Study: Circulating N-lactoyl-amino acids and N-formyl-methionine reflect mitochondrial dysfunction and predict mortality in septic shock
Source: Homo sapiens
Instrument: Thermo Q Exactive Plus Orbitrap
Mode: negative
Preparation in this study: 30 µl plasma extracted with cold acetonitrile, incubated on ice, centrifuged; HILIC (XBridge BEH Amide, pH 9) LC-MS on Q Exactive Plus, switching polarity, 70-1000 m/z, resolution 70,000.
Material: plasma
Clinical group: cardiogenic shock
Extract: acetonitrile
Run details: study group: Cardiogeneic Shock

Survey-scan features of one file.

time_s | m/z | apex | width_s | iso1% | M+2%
155 | 232.925 | 1.2e5 | 9 | - | -
155 | 329.001 | 1.1e5 | 13 | - | -
155 | 96.978 | 1.0e5 | 11 | - | -
155 | 141.056 | 1.0e5 | 13 | - | -
155 | 175.025 | 1.0e5 | 15 | - | -
155 | 323.223 | 1.0e5 | 13 | - | -
155 | 261.613 | 9.9e4 | 15 | - | -
155 | 254.961 | 9.6e4 | 10 | - | -
155 | 235.118 | 9.5e4 | 8 | - | -
155 | 493.281 | 8.8e4 | 16 | - | -
155 | 187.098 | 8.7e4 | 15 | - | -
155 | 297.207 | 8.6e4 | 14 | - | -
155 | 182.032 | 8.3e4 | 13 | - | -
155 | 166.984 | 7.9e4 | 15 | - | -
155 | 121.066 | 7.5e4 | 9 | - | -
155 | 169.087 | 7.1e4 | 16 | - | -
155 | 128.010 | 6.4e4 | 11 | - | -
155 | 185.082 | 6.3e4 | 13 | - | -
155 | 439.161 | 6.1e4 | 13 | - | -
155 | 87.020 | 6.0e4 | 20 | - | -
155 | 214.145 | 5.9e4 | 9 | - | -
155 | 144.067 | 5.8e4 | 16 | - | -
155 | 358.087 | 5.7e4 | 10 | - | -
155 | 336.160 | 5.6e4 | 8 | - | -
155 | 311.071 | 5.4e4 | 22 | - | -
155 | 442.260 | 5.4e4 | 11 | - | -
155 | 247.045 | 5.4e4 | 9 | - | -
155 | 335.223 | 5.2e4 | 13 | - | -
155 | 156.955 | 5.1e4 | 10 | - | -
155 | 214.094 | 4.8e4 | 5 | - | -
155 | 337.239 | 4.7e4 | 10 | - | -
155 | 499.292 | 4.7e4 | 14 | - | -
155 | 156.001 | 4.6e4 | 46 | - | -
155 | 185.046 | 4.6e4 | 16 | - | -
155 | 282.252 | 4.4e4 | 14 | - | -
155 | 331.192 | 4.4e4 | 9 | - | -
155 | 227.093 | 4.3e4 | 15 | - | -
155 | 79.957 | 4.3e4 | 10 | - | -
155 | 193.051 | 4.1e4 | 8 | - | -
155 | 245.103 | 3.8e4 | 9 | - | -
155 | 497.276 | 3.7e4 | 15 | - | -
155 | 198.992 | 3.6e4 | 11 | - | -
155 | 317.115 | 3.6e4 | 11 | - | -
155 | 140.035 | 3.4e4 | 41 | - | -
155 | 172.062 | 3.3e4 | 9 | - | -
157 | 76.970 | 5.0e5 | 11 | - | -
157 | 99.007 | 2.5e5 | 15 | - | -
157 | 511.219 | 1.9e5 | 14 | 30 | -
157 | 117.929 | 1.7e5 | 16 | - | -
157 | 253.108 | 1.7e5 | 9 | - | -
157 | 170.082 | 1.7e5 | 13 | - | -
157 | 567.264 | 1.5e5 | 16 | 39 | -
157 | 301.156 | 1.5e5 | 13 | - | -
157 | 514.285 | 1.5e5 | 11 | 44 | -
157 | 181.010 | 1.4e5 | 14 | - | -
157 | 232.980 | 1.3e5 | 10 | - | -
157 | 158.950 | 1.2e5 | 11 | - | -
157 | 115.945 | 1.2e5 | 10 | - | -
157 | 143.071 | 1.1e5 | 15 | - | -
157 | 159.066 | 1.1e5 | 15 | - | -
157 | 507.223 | 1.1e5 | 11 | - | -
157 | 181.087 | 1.1e5 | 11 | - | -
157 | 99.046 | 9.9e4 | 31 | - | -
157 | 225.077 | 9.9e4 | 10 | - | -
157 | 311.169 | 9.8e4 | 11 | - | -
157 | 246.981 | 8.9e4 | 13 | - | -
157 | 575.230 | 8.7e4 | 13 | - | -
157 | 127.077 | 8.6e4 | 14 | - | -
157 | 179.071 | 8.1e4 | 9 | - | -
157 | 565.248 | 7.1e4 | 14 | - | -
157 | 100.986 | 6.9e4 | 20 | - | -
157 | 263.150 | 6.4e4 | 10 | - | -
157 | 120.017 | 5.7e4 | 9 | - | -
157 | 314.097 | 5.6e4 | 11 | - | -
157 | 223.020 | 5.5e4 | 13 | - | -
157 | 220.945 | 4.8e4 | 10 | - | -
157 | 187.007 | 4.6e4 | 13 | - | -
157 | 225.070 | 4.5e4 | 11 | - | -
157 | 305.161 | 4.3e4 | 11 | - | -
157 | 242.104 | 3.7e4 | 11 | - | -
157 | 187.055 | 3.6e4 | 10 | - | -
157 | 280.622 | 3.4e4 | 9 | - | -
158 | 505.033 | 7.8e5 | 14 | 23 | 37
158 | 230.049 | 6.0e5 | 11 | 9 | -
158 | 112.004 | 3.6e5 | 11 | - | -
158 | 331.177 | 1.9e5 | 11 | - | -
158 | 166.051 | 1.6e5 | 13 | - | -
158 | 180.034 | 1.5e5 | 11 | - | -
158 | 173.082 | 1.2e5 | 15 | - | -
158 | 245.093 | 1.1e5 | 13 | - | -
158 | 283.192 | 1.1e5 | 15 | - | -
158 | 285.207 | 9.9e4 | 13 | - | -
158 | 204.971 | 9.8e4 | 15 | - | -
158 | 275.104 | 9.1e4 | 13 | - | -
158 | 152.072 | 8.8e4 | 32 | - | -
158 | 325.185 | 7.6e4 | 11 | - | -
158 | 197.093 | 6.8e4 | 15 | - | -
158 | 468.273 | 6.1e4 | 16 | - | -
158 | 198.966 | 6.0e4 | 10 | - | -
158 | 154.051 | 5.8e4 | 11 | - | -
158 | 172.041 | 5.6e4 | 14 | - | -
158 | 188.939 | 4.9e4 | 14 | - | -
158 | 161.082 | 4.5e4 | 26 | - | -
158 | 339.200 | 4.4e4 | 10 | - | -
158 | 164.072 | 3.9e4 | 16 | - | -
158 | 295.192 | 3.9e4 | 9 | - | -
158 | 255.088 | 3.7e4 | 11 | - | -
158 | 126.056 | 3.3e4 | 14 | - | -
159 | 149.028 | 7.5e5 | 14 | 8 | 5
159 | 226.062 | 3.6e5 | 13 | - | -
159 | 261.088 | 3.3e5 | 10 | 16 | -
159 | 118.041 | 3.0e5 | 15 | - | -
159 | 167.035 | 1.7e5 | 29 | - | -
159 | 189.113 | 1.5e5 | 10 | - | -
159 | 224.062 | 1.5e5 | 11 | - | -
159 | 313.120 | 1.2e5 | 19 | - | -
159 | 203.129 | 1.1e5 | 13 | - | -
159 | 289.156 | 9.4e4 | 10 | - | -
159 | 122.976 | 8.6e4 | 23 | - | -
159 | 134.973 | 7.7e4 | 15 | - | -
159 | 260.024 | 7.2e4 | 14 | - | -
159 | 173.046 | 7.1e4 | 21 | - | -
159 | 191.002 | 7.0e4 | 11 | - | -
159 | 183.061 | 6.9e4 | 14 | - | -
159 | 105.019 | 6.9e4 | 15 | - | -
159 | 114.934 | 6.6e4 | 16 | - | -
159 | 194.068 | 6.2e4 | 10 | - | -
159 | 89.043 | 6.1e4 | 13 | - | -
159 | 425.231 | 5.8e4 | 8 | - | -
159 | 104.007 | 5.6e4 | 13 | - | -
159 | 116.063 | 5.6e4 | 14 | - | -
159 | 164.978 | 5.3e4 | 14 | - | -
159 | 172.098 | 5.1e4 | 14 | - | -
159 | 198.065 | 4.1e4 | 6 | - | -
159 | 114.028 | 3.9e4 | 26 | - | -
159 | 300.136 | 3.6e4 | 18 | - | -
160 | 137.036 | 5.1e5 | 11 | 6 | 7
160 | 131.035 | 2.6e5 | 16 | - | -
160 | 136.052 | 1.4e5 | 15 | - | -
160 | 171.066 | 1.1e5 | 16 | - | -
160 | 177.041 | 9.5e4 | 15 | - | -
160 | 216.034 | 9.0e4 | 10 | - | -
160 | 161.056 | 8.8e4 | 13 | - | -
160 | 117.051 | 8.2e4 | 5 | - | -
160 | 154.062 | 7.4e4 | 13 | - | -
160 | 239.023 | 6.5e4 | 8 | - | -
160 | 158.046 | 6.4e4 | 14 | - | -
160 | 289.003 | 5.9e4 | 20 | - | -
160 | 441.195 | 5.3e4 | 10 | - | -
160 | 571.345 | 5.2e4 | 26 | - | -
160 | 217.108 | 4.4e4 | 18 | - | -
160 | 246.008 | 4.3e4 | 19 | - | -
160 | 297.171 | 3.8e4 | 29 | - | -
161 | 197.032 | 4.1e5 | 13 | - | -
161 | 219.037 | 3.1e5 | 9 | - | -
161 | 208.062 | 2.5e5 | 13 | - | -
161 | 210.044 | 1.8e5 | 10 | - | -
161 | 462.287 | 1.2e5 | 19 | 30 | -
161 | 219.124 | 1.2e5 | 19 | - | -
161 | 143.035 | 1.2e5 | 16 | - | -
161 | 221.035 | 1.1e5 | 9 | - | -
161 | 190.994 | 1.0e5 | 11 | - | -
161 | 208.935 | 8.2e4 | 9 | - | -
161 | 527.015 | 7.9e4 | 19 | - | -
161 | 323.019 | 7.0e4 | 15 | - | -
161 | 122.025 | 7.0e4 | 20 | - | -
161 | 450.215 | 7.0e4 | 13 | - | -
161 | 193.035 | 6.2e4 | 15 | - | -
161 | 165.078 | 5.8e4 | 11 | - | -
161 | 152.035 | 5.4e4 | 35 | - | -
161 | 194.906 | 4.3e4 | 18 | - | -
161 | 119.068 | 3.8e4 | 19 | - | -
161 | 142.996 | 3.6e4 | 5 | - | -
161 | 123.009 | 3.3e4 | 10 | - | -
163 | 213.017 | 4.4e5 | 10 | 10 | 38
163 | 140.047 | 3.0e5 | 10 | - | -
163 | 122.038 | 1.2e5 | 11 | - | -
163 | 125.024 | 9.8e4 | 24 | - | -
163 | 194.004 | 6.8e4 | 10 | - | -
163 | 482.268 | 5.4e4 | 8 | - | -
163 | 173.039 | 5.2e4 | 9 | - | -
163 | 148.983 | 5.0e4 | 11 | - | -
164 | 165.092 | 2.9e5 | 23 | - | -
164 | 169.012 | 2.2e5 | 21 | - | -
164 | 87.012 | 2.2e5 | 19 | - | -
164 | 96.970 | 1.7e5 | 11 | - | -
164 | 570.342 | 1.6e5 | 30 | - | -
164 | 172.022 | 1.5e5 | 23 | - | -
164 | 166.027 | 1.2e5 | 19 | - | -
164 | 164.002 | 1.1e5 | 18 | - | -
164 | 130.011 | 1.0e5 | 13 | - | -
164 | 98.967 | 8.5e4 | 9 | - | -
164 | 228.028 | 3.4e4 | 9 | - | -
165 | 197.022 | 6.0e5 | 9 | 6 | 32
165 | 257.078 | 4.8e5 | 10 | 14 | -
165 | 99.009 | 4.0e5 | 25 | - | -
165 | 125.036 | 2.1e5 | 9 | - | -
165 | 86.970 | 1.3e5 | 11 | - | -
165 | 167.066 | 1.3e5 | 16 | - | -
165 | 203.043 | 9.9e4 | 9 | - | -
